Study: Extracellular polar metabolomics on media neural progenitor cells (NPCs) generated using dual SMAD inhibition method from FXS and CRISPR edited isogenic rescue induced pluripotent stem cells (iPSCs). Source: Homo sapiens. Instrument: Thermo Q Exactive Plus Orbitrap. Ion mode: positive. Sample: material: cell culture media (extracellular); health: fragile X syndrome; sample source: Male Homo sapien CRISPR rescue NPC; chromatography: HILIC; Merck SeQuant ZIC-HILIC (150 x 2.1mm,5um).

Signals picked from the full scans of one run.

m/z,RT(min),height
88.076,7.95,1.1e7
81.045,7.95,5.3e5
132.077,7.98,2.4e7
309.129,7.98,2.7e6
104.071,7.98,1.2e6
281.029,7.98,7.1e5
105.102,8.00,9.8e6
90.055,8.00,9.0e6
203.052,8.00,2.7e6
87.092,8.00,2.6e6
258.110,8.00,2.4e6
165.051,8.00,1.1e6
391.101,8.00,8.2e5
220.557,8.00,5.9e5
290.075,8.00,5.6e5
104.118,8.02,4.9e6
156.042,8.02,2.5e6
140.068,8.02,1.3e6
261.087,8.02,1.2e6
238.118,8.02,9.4e5
200.044,8.02,8.7e5
190.097,8.02,6.8e5
144.113,8.02,6.3e5
296.065,8.02,4.8e5
84.045,8.05,1.4e7
234.077,8.05,9.8e6
250.050,8.05,5.2e6
129.066,8.05,4.0e6
72.081,8.05,2.1e6
136.062,8.07,4.8e6
101.071,8.07,3.2e6
349.108,8.07,5.4e5
104.107,8.09,2.6e6
114.066,8.09,1.2e6
144.065,8.09,7.6e5
274.139,8.09,4.9e5
84.045,8.12,6.7e7
169.058,8.12,1.8e7
151.048,8.12,4.0e6
111.055,8.12,2.5e6
152.032,8.12,2.4e6
296.112,8.12,1.6e6
130.043,8.12,1.4e6
147.069,8.12,1.4e6
211.107,8.12,1.3e6
280.186,8.12,7.9e5
180.086,8.12,5.2e5
162.076,8.14,1.5e6
315.114,8.14,1.4e6
185.032,8.14,1.1e6
191.040,8.14,5.9e5
131.118,8.16,2.5e7
122.081,8.16,3.9e6
147.067,8.16,8.4e5
130.065,8.16,5.0e5
79.042,8.16,4.8e5
86.060,8.19,4.6e6
113.107,8.19,3.8e6
130.045,8.19,2.7e6
147.070,8.19,2.7e6
153.066,8.19,1.9e6
103.087,8.19,1.2e6
180.113,8.19,9.0e5
130.058,8.19,7.4e5
109.076,8.19,5.8e5
331.092,8.19,5.3e5
84.045,8.21,9.1e7
171.076,8.21,1.0e7
129.066,8.21,8.7e6
291.118,8.21,1.2e6
85.029,8.21,1.0e6
218.128,8.21,1.0e6
110.060,8.21,8.8e5
255.097,8.21,8.5e5
236.139,8.21,6.9e5
88.112,8.21,5.6e5
140.070,8.21,4.8e5
252.134,8.21,4.8e5
147.076,8.24,4.0e8
130.050,8.24,3.8e8
148.079,8.24,2.4e7
131.053,8.24,2.2e7
101.071,8.24,8.9e6
146.081,8.24,3.7e6
148.073,8.24,3.2e6
194.128,8.24,1.6e6
128.071,8.24,1.6e6
295.176,8.24,6.2e5
273.107,8.24,5.6e5
229.118,8.24,5.6e5
173.092,8.24,5.2e5
337.096,8.24,5.2e5
80.050,8.26,8.5e5
111.044,8.26,5.3e5
112.039,8.26,4.9e5
84.045,8.28,9.0e7
74.097,8.28,5.4e6
147.071,8.28,1.2e6
130.040,8.28,6.1e5
129.066,8.31,7.5e6
124.087,8.31,1.6e6
133.061,8.33,4.9e6
125.071,8.33,1.5e6
381.078,8.33,5.9e5
365.105,8.35,1.2e7
87.056,8.35,6.4e5
239.102,8.35,6.3e5
576.192,8.38,1.4e6
90.092,8.42,1.5e6
130.159,8.45,8.2e5
88.076,8.47,1.0e7
124.087,8.52,2.1e6
146.165,8.54,7.2e5
193.097,8.54,6.5e5
86.097,8.57,1.9e6
179.126,8.57,6.9e5
106.050,8.64,3.6e6
87.092,8.66,2.4e6
118.061,8.69,6.1e6
178.122,8.69,5.5e6
72.081,8.69,1.7e6
114.103,8.69,9.9e5
250.093,8.71,5.5e5
203.175,8.73,1.0e6
88.076,8.76,1.1e7
105.102,8.76,1.1e7
74.097,8.85,6.1e6
144.982,8.85,6.5e5
126.103,8.90,1.1e6
125.071,8.93,1.5e6
126.055,8.93,1.1e6
128.118,8.93,6.6e5
74.097,8.95,6.1e6
126.103,9.00,1.1e6
115.087,9.00,1.1e6
88.076,9.05,1.2e7
74.097,9.05,6.3e6
276.118,9.09,5.9e5
123.040,9.19,2.2e6
127.087,9.31,7.1e5
105.102,9.36,1.2e7
241.031,9.38,1.6e6
88.076,9.43,1.2e7
104.107,9.43,5.7e6
119.090,9.43,9.1e5
136.062,9.55,5.2e6
119.090,9.55,9.7e5
127.087,9.55,6.8e5
88.076,9.58,1.3e7
105.102,9.58,1.3e7
104.107,9.58,1.1e7
215.175,9.58,8.6e5
70.066,9.60,5.1e5
123.040,9.62,2.5e6
74.097,9.67,8.4e6
144.048,9.67,5.2e5
114.091,9.70,2.0e6
104.107,9.74,9.9e7
88.076,9.74,1.3e7
106.106,9.74,6.1e5
144.048,9.77,1.1e6
136.062,9.84,4.3e6
104.107,9.89,2.4e8
88.076,9.89,1.2e7
139.018,9.89,7.4e5
123.040,9.91,2.6e6
81.045,9.91,4.9e5
104.103,9.93,1.7e6
104.100,9.93,4.8e5
136.062,9.98,4.2e6
221.186,10.01,5.1e5
123.055,10.05,5.3e6
140.082,10.05,1.1e6
136.062,10.08,4.4e6
90.092,10.08,1.0e6
122.071,10.10,1.8e7
97.992,10.10,5.1e5
127.087,10.10,5.1e5
144.048,10.12,7.9e6
266.109,10.15,5.1e5
265.111,10.17,4.9e7
124.087,10.17,1.6e6
123.075,10.20,1.3e6
127.087,10.20,6.0e5
88.076,10.22,1.1e7
136.062,10.24,4.3e6
139.098,10.24,8.0e5
81.045,10.24,8.0e5
145.051,10.24,5.2e5
124.087,10.27,1.6e6
105.102,10.29,1.1e7
125.071,10.29,1.2e6
88.076,10.32,1.1e7
104.107,10.34,1.6e7
81.045,10.34,5.8e5
140.082,10.39,2.5e6
126.103,10.39,5.2e5
105.102,10.41,1.2e7
104.118,10.41,1.8e6
123.040,10.44,2.3e6
